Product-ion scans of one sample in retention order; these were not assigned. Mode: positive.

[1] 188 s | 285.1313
81.070 51
85.065 70
95.049 40
97.065 41
107.086 42
119.086 38
123.080 46
125.060 37
131.086 40
133.065 37
133.101 45
135.081 46
138.092 63
147.080 38
161.060 41
161.096 57
175.076 59
177.091 51
179.071 53
182.082 47
193.086 59
203.071 45
203.107 40
215.175 83
221.081 78
222.113 52
239.092 45
240.123 38
242.103 51
249.113 49
250.108 64
254.187 60
267.095 60
267.134 81
268.116 95
285.129 999

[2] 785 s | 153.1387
79.997 31
84.012 25
88.005 10
89.002 460
91.009 6
92.007 6
98.007 188
100.014 27
100.024 7
100.957 7
101.011 110
102.022 144
107.001 80
110.016 17
111.067 14
111.092 7
112.006 50
112.018 83
112.062 11
112.087 13
115.964 7
117.960 195
118.968 23
120.033 17
125.012 7
125.082 12
129.020 8
130.017 256
135.970 98
136.062 10
136.087 7
138.066 7
140.976 51
147.967 11
148.027 18
153.139 999

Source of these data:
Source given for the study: environmental samples
Mass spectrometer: Q Exactive
Sample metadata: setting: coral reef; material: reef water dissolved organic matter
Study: Moorea2021 Diel PearlJam Recharge
